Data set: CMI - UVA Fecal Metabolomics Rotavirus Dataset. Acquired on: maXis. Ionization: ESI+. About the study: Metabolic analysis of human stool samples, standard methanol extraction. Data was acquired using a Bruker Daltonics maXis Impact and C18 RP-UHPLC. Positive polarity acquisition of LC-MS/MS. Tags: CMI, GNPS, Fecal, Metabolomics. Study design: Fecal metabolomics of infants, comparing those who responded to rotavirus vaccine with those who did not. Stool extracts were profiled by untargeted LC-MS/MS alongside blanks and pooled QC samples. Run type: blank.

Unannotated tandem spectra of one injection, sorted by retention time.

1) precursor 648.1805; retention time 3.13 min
m/z: 149.0615 311.0842 333.0640 334.0662 335.0627 336.0593 337.1056 338.1108 339.1134 340.3557
RelativeIntensity: 1.60 1.63 89.31 27.47 38.45 2.84 100.00 12.03 1.76 1.03

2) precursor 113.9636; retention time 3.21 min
m/z: 90.9467 96.0461 97.0633 97.9892 99.0228 101.0281 113.9625
RelativeIntensity: 18.40 16.00 15.20 14.00 5.20 17.20 100.00

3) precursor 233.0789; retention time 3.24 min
m/z: 84.9584 105.0338 115.0758 125.0582 128.0191 132.8858 132.9563 133.9308 142.0865 150.9313 161.0136 163.1188 168.9814 175.0316 191.1106 192.0830 193.0534 197.1122 203.0651 205.0343 211.0568 212.0937 215.0089 217.0753 233.0771
RelativeIntensity: 4.93 5.91 3.45 7.39 6.57 4.93 5.42 3.45 5.75 4.76 4.93 5.26 5.26 5.75 5.58 3.45 5.58 7.39 7.71 7.71 3.94 3.78 3.61 5.09 100.00

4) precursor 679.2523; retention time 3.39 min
m/z: 91.0565 158.9325 160.0724 180.0843 187.0992 197.0046 247.9809 260.9120 320.7927 326.8740 337.1050 337.9392 338.1148 338.9705 358.9634 365.1386 366.1394 370.8761 414.9752 439.2670 439.9961 479.0807 488.9492 491.0194 520.9251 533.0349 569.5214 642.1506
RelativeIntensity: 11.11 10.82 8.77 11.40 12.87 10.53 8.48 12.28 8.48 9.65 76.90 10.24 11.99 9.65 8.48 100.00 57.91 9.36 12.28 12.28 10.82 8.77 10.53 17.83 10.24 10.82 12.57 14.04

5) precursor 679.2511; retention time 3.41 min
m/z: 89.0555 191.0286 218.0332 226.9531 230.9633 244.9376 283.0332 294.9803 332.8702 336.9035 337.1081 338.1044 342.0243 363.1705 364.7836 365.1377 366.1390 367.1417 397.0471 398.8186 480.4971 496.0512 533.0071 546.8986 560.0068 631.0667 637.5388 662.0713
RelativeIntensity: 11.72 8.08 6.67 6.46 8.08 6.87 6.46 6.46 7.88 10.50 100.00 8.69 10.71 6.46 7.07 98.00 45.26 15.76 7.68 7.07 8.28 6.67 9.90 8.69 6.87 7.88 18.99 7.28

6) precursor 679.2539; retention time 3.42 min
m/z: 112.9905 149.0583 167.0240 177.0055 193.0878 197.0147 215.0217 222.1619 224.0988 229.1042 233.1095 285.0652 300.9146 306.9012 314.0202 326.0750 337.1050 338.1049 365.1362 366.1417 376.7829 392.9839 396.9127 442.3945 572.9368 581.0618 586.0580 639.2764
RelativeIntensity: 3.90 4.84 4.72 4.96 4.01 4.01 6.02 6.26 5.55 4.01 4.61 5.08 4.37 4.72 3.78 4.13 34.94 4.96 100.00 17.82 3.78 3.78 5.43 4.61 4.49 3.78 5.19 4.13

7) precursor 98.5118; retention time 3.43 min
m/z: 77.9969 87.0025 90.9526 95.0273 96.0091 96.0338 97.0093
RelativeIntensity: 18.81 73.29 17.82 24.26 100.00 19.80 24.76

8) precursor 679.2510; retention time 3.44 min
m/z: 105.0304 112.0467 156.8900 174.1166 179.0010 180.0000 217.1015 219.0731 243.0884 266.9746 269.0486 313.0555 330.9457 331.9696 333.6699 337.1010 338.1094 365.1379 366.1418 367.1448 377.8842 384.9167 387.1441 391.8215 461.8308 502.9070 517.9370 587.4131
RelativeIntensity: 8.20 7.74 5.26 5.88 11.15 6.50 5.57 6.19 5.26 7.12 5.88 6.96 7.43 5.73 6.35 61.77 15.64 100.00 6.19 13.16 5.73 7.28 5.57 5.42 5.57 5.42 5.42 5.42

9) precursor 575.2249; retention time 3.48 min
m/z: 144.9811 149.1298 171.9960 175.0802 179.0147 201.1622 212.1605 222.9342 240.1411 261.1095 262.1058 263.9784 267.9915 304.0298 311.1516 337.1076 338.1143 339.0977 343.9779 365.1356 366.1230 407.0587 451.0234 467.1175 469.0874 497.4935 530.5034 572.0406
RelativeIntensity: 4.35 5.40 4.46 4.11 4.82 4.35 5.05 4.82 4.23 49.00 5.52 4.82 4.23 4.46 6.11 100.00 13.16 5.99 4.23 25.73 4.11 6.35 4.46 5.52 5.76 5.29 6.23 4.11

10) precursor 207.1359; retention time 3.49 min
m/z: 94.0675 100.9866 105.0198 105.0328 125.0683 128.9858 130.9456 142.0633 149.0148 149.0972 163.0093 165.1092 166.9877 179.0075 189.0741 202.9974 207.1343
RelativeIntensity: 7.21 7.86 6.99 6.11 8.51 11.13 11.13 11.79 5.24 4.15 4.15 8.08 7.21 6.11 7.64 4.80 100.00

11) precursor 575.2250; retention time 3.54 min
m/z: 89.0612 116.9195 132.8859 167.0349 170.9893 179.0004 194.8829 197.0028 260.0388 261.1090 262.1148 264.9832 270.9450 271.8559 303.2805 337.1056 338.1074 344.0010 352.1307 353.1065 361.9137 365.1404 370.8860 387.0388 484.2746 488.5402 505.9966 510.5255
RelativeIntensity: 8.61 5.58 5.40 6.25 5.74 5.91 6.25 5.40 6.76 70.46 5.24 7.60 6.25 8.11 7.43 100.00 14.03 5.40 5.58 5.91 5.91 25.85 5.74 5.91 9.29 5.91 6.42 6.76

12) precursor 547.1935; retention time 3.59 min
m/z: 115.9584 121.0664 156.0138 178.9988 211.9328 233.0795 247.9274 254.0083 282.8578 283.0268 288.8864 293.9307 326.9745 335.0238 337.1059 338.1085 340.1393 343.0811 349.2329 359.9156 365.1330 374.9139 384.9522 414.8488 417.0226 427.0056 432.9148 523.0896
RelativeIntensity: 12.41 6.00 6.56 8.79 5.58 22.45 7.25 5.30 5.44 4.74 5.44 6.00 4.60 4.60 100.00 19.53 5.72 6.14 7.39 5.30 8.37 4.74 6.70 4.88 5.02 4.74 5.30 8.23

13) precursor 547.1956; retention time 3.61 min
m/z: 81.0321 112.9900 115.9561 133.9820 152.9778 160.9197 163.0290 167.9026 179.0681 233.0766 234.0775 254.0584 260.0106 290.9547 305.0224 315.0026 337.0515 337.1057 338.1149 385.4627 388.7882 407.2946 424.9991 431.9702 440.4761 487.2977 524.9631 526.5108
RelativeIntensity: 5.49 4.80 10.83 4.66 5.08 5.08 6.04 5.21 4.80 20.85 7.68 7.41 5.21 5.49 5.08 7.27 5.21 100.00 34.57 5.21 4.66 4.80 6.04 4.66 4.66 4.66 5.90 5.35

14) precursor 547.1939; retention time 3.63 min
m/z: 84.9969 102.0645 105.0354 118.0057 121.0240 163.1161 163.9833 170.9562 184.9382 184.9783 213.0393 233.0758 234.0841 246.9409 247.8653 247.9350 312.0711 337.1054 338.1121 339.1077 348.9591 354.9892 407.0633 434.4064 485.9638 499.0118 503.1221 526.5226
RelativeIntensity: 7.67 5.83 13.34 7.82 5.37 6.13 7.06 5.22 5.68 5.52 5.83 20.70 8.74 5.52 6.60 6.29 7.82 100.00 20.09 5.52 5.22 5.98 7.21 5.22 6.44 5.68 6.90 6.13

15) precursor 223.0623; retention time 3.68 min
m/z: 77.0351 105.0312 111.1182 123.1188 131.0005 132.9631 137.0098 150.0162 152.9370 157.0332 165.0125 177.0754 179.0013 180.9807 182.9473 184.9709 186.9781 191.0009 192.0745 196.9738 196.9957 204.9919 207.0372 209.0131 215.0286 223.0597
RelativeIntensity: 49.07 100.00 37.96 26.86 50.00 25.93 11.11 32.40 24.07 32.40 37.04 29.64 59.28 77.78 22.22 20.37 25.93 16.66 12.04 23.14 25.00 28.71 59.28 70.36 20.37 58.35

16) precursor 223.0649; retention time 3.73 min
m/z: 97.0641 105.0354 115.0006 121.0999 125.0956 132.9798 160.9927 164.9657 167.9454 172.0959 176.0306 178.1224 180.0040 180.9832 181.9802 190.9689 191.0013 192.0025 196.9697 207.0701 209.0107 210.0074 215.0260 223.0656
RelativeIntensity: 21.50 48.61 37.38 26.17 30.83 16.82 63.57 25.24 27.10 39.26 26.17 31.79 18.69 25.24 33.64 16.82 100.00 22.42 36.45 24.30 29.91 21.50 34.57 72.90

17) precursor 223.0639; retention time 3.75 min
m/z: 77.0395 88.9082 102.9267 105.0322 118.9978 121.0147 123.0705 143.0074 148.0392 161.9882 167.0175 173.9512 175.9643 178.0742 178.1151 179.0086 182.9542 191.0013 192.9993 193.0399 195.0542 200.9665 207.0348 208.0376 209.0115 210.0093 216.9887 223.0632
RelativeIntensity: 20.08 18.51 16.93 54.35 15.36 18.90 18.90 11.02 16.54 12.21 11.02 11.81 14.97 16.54 14.56 16.54 22.44 57.86 29.93 18.90 22.84 20.08 100.00 48.41 92.92 21.66 13.78 85.84

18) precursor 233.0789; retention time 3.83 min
m/z: 84.9584 105.0339 105.0713 120.9858 128.9932 190.0227 207.9282 208.9700 209.0324 228.9900 233.0770
RelativeIntensity: 7.23 9.89 6.27 3.61 5.89 6.65 4.18 2.09 4.94 2.85 100.00

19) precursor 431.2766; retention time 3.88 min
m/z: 143.0953 165.9890 171.0462 179.0001 180.9668 181.0827 187.0115 190.9979 197.0117 198.9821 202.1699 233.0827 252.9362 283.2816 284.9354 309.1764 314.0155 319.1994 321.0734 324.1966 337.1067 340.0708 363.1660 375.0703 399.3272 401.2368 429.2725 431.2820
RelativeIntensity: 9.25 7.27 5.95 7.49 7.71 6.17 7.05 6.17 16.08 9.03 9.47 7.27 7.71 6.83 8.15 5.73 7.49 11.68 9.25 6.83 5.73 6.61 9.25 7.27 7.71 7.49 6.17 100.00

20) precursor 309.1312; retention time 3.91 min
m/z: 84.0824 85.0971 121.0143 125.0996 139.1150 140.0672 141.0375 149.0624 151.0103 160.9872 163.1063 179.0043 197.0076 209.1265 221.0338 234.0712 234.9550 237.0275 249.0247 252.1287 260.9184 269.8833 270.0646 271.0860 285.0628 299.3053 307.1400 309.1352
RelativeIntensity: 9.23 5.13 6.32 4.44 7.18 5.13 5.13 5.81 6.49 4.96 5.13 11.28 7.52 5.81 6.32 4.27 4.61 4.27 7.86 6.67 4.44 6.67 7.01 4.79 4.44 7.01 7.52 100.00

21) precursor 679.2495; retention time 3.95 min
m/z: 82.0723 130.9118 154.9295 193.9276 233.9184 258.8455 264.8914 284.9666 285.0634 309.2034 337.1071 338.1096 365.1336 366.1441 387.0458 388.9727 392.9628 409.1745 433.0868 437.0486 455.2508 496.9735 539.0081 559.9045 578.4160 597.9496 641.3192 657.8483
RelativeIntensity: 7.43 7.05 6.48 7.62 7.43 7.62 7.43 6.48 6.67 7.05 66.11 18.66 100.00 41.33 6.85 8.00 7.24 15.23 7.43 7.24 7.81 6.48 6.48 9.33 8.38 7.05 7.43 7.05

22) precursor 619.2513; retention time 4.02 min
m/z: 125.9905 178.9680 179.0032 212.9155 216.9287 217.0573 229.9236 233.0779 245.9382 250.9927 267.9435 269.9357 274.9315 285.9525 291.9290 309.9498 331.9569 337.1011 341.0181 351.9552 357.0259 393.9666 409.1628 410.1711 411.1638 419.2183 475.0263 494.1103
RelativeIntensity: 2.91 3.56 3.48 3.48 3.96 3.23 3.96 4.61 2.99 3.23 4.93 2.75 2.75 3.31 4.61 4.36 3.96 2.99 3.15 4.61 2.75 6.47 100.00 23.36 3.07 3.64 2.99 2.75

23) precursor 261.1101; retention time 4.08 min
m/z: 85.0609 98.9745 100.1129 121.0627 131.9624 136.9909 150.8931 157.0512 162.0027 188.0443 201.8731 220.0229 222.0716 223.0521 239.9887 261.1129
RelativeIntensity: 9.09 7.99 8.81 7.17 9.09 8.81 7.17 3.86 11.30 10.47 9.37 10.47 8.26 6.34 10.19 100.00

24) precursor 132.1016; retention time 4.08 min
m/z: 86.0950 87.0991 88.0040 132.1031
RelativeIntensity: 100.00 15.05 4.61 23.35

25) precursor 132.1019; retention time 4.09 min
m/z: 81.0099 86.0950 87.0957 88.0186 90.9030 101.0093 111.0220 113.9621 122.0274 127.0500 130.0550 132.1001
RelativeIntensity: 4.75 100.00 12.79 10.05 5.30 6.03 9.69 14.26 6.22 6.40 9.14 54.64

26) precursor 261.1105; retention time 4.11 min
m/z: 84.9501 124.9912 127.0936 131.0048 139.1130 149.0106 164.9868 175.9644 178.9837 182.9959 184.0606 194.9404 197.0182 207.1336 219.0542 232.0577 235.9980 240.0751 261.1137
RelativeIntensity: 15.32 17.33 11.29 19.36 11.69 16.53 7.66 14.92 14.92 7.66 12.90 11.29 29.83 12.90 15.72 14.51 16.13 13.71 100.00

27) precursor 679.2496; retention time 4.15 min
m/z: 151.0667 155.0345 160.9928 165.9722 183.0679 198.0479 243.0186 243.1140 252.9291 254.9165 268.9015 269.0008 271.8603 299.9037 321.0877 325.0154 326.9062 337.1034 338.1090 340.7219 365.1374 366.1317 367.2094 400.9402 409.1842 491.9792 564.4896 617.7973
RelativeIntensity: 10.05 8.29 8.80 7.04 6.78 7.54 8.54 9.80 7.79 20.35 10.05 10.05 6.78 8.80 8.29 8.54 7.79 47.24 16.58 7.54 100.00 10.55 7.29 8.29 9.05 7.79 8.04 9.05

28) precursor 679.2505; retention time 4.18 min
m/z: 119.0762 133.9683 149.1325 176.0277 189.0219 199.8054 208.9452 258.8965 258.9176 286.8748 314.8405 337.1044 338.1005 356.9131 361.0067 365.1350 366.1442 367.1197 373.0302 386.4688 388.0490 412.0653 467.0228 487.5645 502.9598 519.9919 554.8904 675.9734
RelativeIntensity: 9.52 8.40 9.24 9.80 10.93 10.64 8.69 14.00 9.80 10.36 9.24 61.08 24.93 10.64 9.24 100.00 19.89 10.08 11.21 15.12 14.56 10.64 12.04 13.72 9.52 9.24 19.04 9.80

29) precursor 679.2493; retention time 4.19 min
m/z: 168.8803 180.0442 197.0114 206.8509 240.0624 240.9938 243.0986 272.0151 299.0640 301.0655 337.1064 338.1179 339.1868 340.1195 365.1392 366.1469 367.1406 370.7035 377.3930 377.9762 386.0985 412.9136 454.9153 458.8620 473.2047 538.9976 598.2020 612.9103
RelativeIntensity: 9.09 12.12 16.66 8.79 9.09 11.21 10.61 8.79 11.82 13.33 100.00 31.52 9.39 8.79 97.56 12.73 8.79 13.64 10.61 10.61 10.91 10.00 10.00 13.02 13.33 9.39 9.70 13.94

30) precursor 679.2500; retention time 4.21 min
m/z: 115.9628 116.9861 139.0138 270.9128 271.0254 283.1535 285.9928 287.9215 337.0722 337.1093 338.1020 339.0929 346.0653 349.0417 365.1360 365.7036 366.1427 393.2145 442.9590 448.9466 457.9666 466.4695 492.8957 493.2021 504.0546 525.8932 563.9586 580.0810
RelativeIntensity: 9.98 6.29 6.47 6.10 5.91 6.10 6.65 8.50 7.58 22.92 5.91 6.47 7.39 6.29 100.00 8.87 37.72 6.29 6.29 6.29 9.80 7.21 7.39 9.80 6.65 7.03 6.29 6.10
